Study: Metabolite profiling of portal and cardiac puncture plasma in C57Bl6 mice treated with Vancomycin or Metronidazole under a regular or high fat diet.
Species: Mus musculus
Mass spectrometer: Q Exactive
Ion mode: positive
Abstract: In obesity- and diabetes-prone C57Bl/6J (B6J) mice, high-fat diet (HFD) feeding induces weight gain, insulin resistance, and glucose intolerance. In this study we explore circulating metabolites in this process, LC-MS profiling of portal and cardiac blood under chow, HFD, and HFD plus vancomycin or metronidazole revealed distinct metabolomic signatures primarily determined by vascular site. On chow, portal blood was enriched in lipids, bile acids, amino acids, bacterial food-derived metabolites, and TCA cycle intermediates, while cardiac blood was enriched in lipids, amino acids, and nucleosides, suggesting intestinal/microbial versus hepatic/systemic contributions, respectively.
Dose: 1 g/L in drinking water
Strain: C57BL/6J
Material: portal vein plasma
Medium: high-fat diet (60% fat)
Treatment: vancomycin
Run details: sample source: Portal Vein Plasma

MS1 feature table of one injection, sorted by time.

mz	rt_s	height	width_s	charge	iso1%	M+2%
135.078	20	1.3e6	1	-	-	-
212.072	20	8.3e5	1	1	8	14
140.057	20	3.6e5	1	-	-	-
143.958	20	5.2e5	1	-	-	-
162.111	20	3.5e5	1	-	-	-
199.179	20	3.1e5	1	-	-	-
141.958	20	2.4e5	2	-	-	-
127.072	20	2.2e5	1	-	-	-
77.038	21	1.1e6	1	-	-	-
149.022	21	4.7e5	1	-	-	-
72.080	21	2.9e5	1	-	-	-
129.146	21	8.1e5	1	-	-	-
101.119	21	3.4e5	2	-	-	-
168.161	21	2.4e5	1	-	-	-
90.091	21	2.4e5	2	-	-	-
74.093	21	2.3e5	1	-	-	-
187.179	21	2.3e5	2	-	-	-
182.984	21	1.7e5	3	-	-	-
171.184	21	2.7e6	2	1	9	-
111.091	21	1.5e6	2	-	-	-
88.075	21	4.1e5	2	-	-	-
130.158	21	4.1e5	2	-	-	-
116.106	21	4.0e5	4	-	-	-
74.094	21	4.0e5	3	-	-	-
113.107	21	2.5e5	3	-	-	-
80.947	21	1.9e5	2	-	-	-
72.080	21	1.7e5	3	-	-	-
270.288	21	1.7e5	2	-	-	-
143.153	21	1.6e5	10	-	-	-
163.132	22	9.5e5	1	1	12	-
118.064	22	5.1e5	2	-	-	-
102.131	22	1.7e5	2	-	-	-
240.179	22	1.1e6	10	1	11	-
284.204	22	5.8e5	5	1	13	-
328.230	22	2.2e5	2	-	-	-
196.153	23	6.2e5	24	-	-	-
79.021	23	1.1e6	6	-	-	-
86.096	24	2.8e5	5	-	-	-
163.132	24	1.1e6	8	-	-	-
135.101	24	4.4e5	39	1	10	-
296.043	25	4.8e5	16	1	5	-
75.099	26	4.9e5	1	-	-	-
75.099	28	3.3e5	2	-	-	-
131.533	29	5.3e5	1	-	-	-
111.020	29	4.6e5	2	-	-	-
112.017	29	2.1e5	1	-	-	-
132.530	29	1.9e5	1	-	-	-
130.060	33	3.4e5	9	-	-	-
114.091	33	2.5e5	20	-	-	-
79.021	35	1.1e6	4	-	-	-
102.127	36	9.0e5	3	-	-	-
83.060	37	2.0e5	17	-	-	-
74.096	39	2.2e6	2	-	-	-
114.091	42	2.6e5	53	-	-	-
79.021	43	1.1e6	8	-	-	-
131.533	43	2.5e5	10	-	-	-
74.096	47	1.4e6	2	-	-	-
86.096	48	2.0e5	6	-	-	-
131.533	49	2.0e5	5	-	-	-
79.021	50	1.1e6	4	-	-	-
74.096	51	1.1e6	2	-	-	-
223.987	52	4.6e5	57	-	-	-
173.077	52	3.7e5	15	1	7	-
74.096	53	1.0e6	5	-	-	-
226.011	54	2.4e5	62	-	-	-
131.533	54	2.0e5	4	-	-	-
85.039	54	2.4e5	24	-	-	-
173.077	55	3.7e5	4	-	-	-
173.077	57	3.3e5	5	-	-	-
212.148	57	1.9e5	72	-	-	-
177.038	58	4.2e5	1	-	-	-
85.039	58	2.2e5	6	-	-	-
144.981	59	6.9e5	2	1	6	61
74.096	60	9.4e5	20	-	-	-
177.038	60	4.9e5	5	1	7	-
79.021	60	9.2e5	29	-	-	-
194.065	60	3.7e5	7	-	-	-
266.031	60	2.0e5	7	-	-	-
144.981	60	3.8e5	1	-	-	-
135.101	60	3.0e5	10	-	-	-
146.979	60	2.6e5	1	-	-	-
154.049	61	2.5e5	7	-	-	-
211.111	63	3.1e5	6	1	18	-
250.036	64	3.7e5	6	1	10	5
250.986	65	1.3e6	16	1	3	-
369.348	67	1.8e6	6	1	27	4
144.981	69	4.5e5	2	-	-	-
146.979	69	2.6e5	8	-	-	-
151.096	69	1.9e6	54	-	-	-
168.122	69	4.2e5	52	-	-	-
135.101	70	3.1e5	14	-	-	-
239.147	71	9.1e5	75	-	-	-
241.002	71	8.5e5	6	-	-	-
283.173	71	1.8e5	75	-	-	-
196.125	72	2.3e5	73	-	-	-
300.199	73	4.0e5	76	1	16	-
256.174	75	3.9e5	74	-	-	-
195.122	77	2.7e6	74	-	-	-
296.043	78	4.2e5	3	1	5	-
173.077	78	2.4e5	9	-	-	-
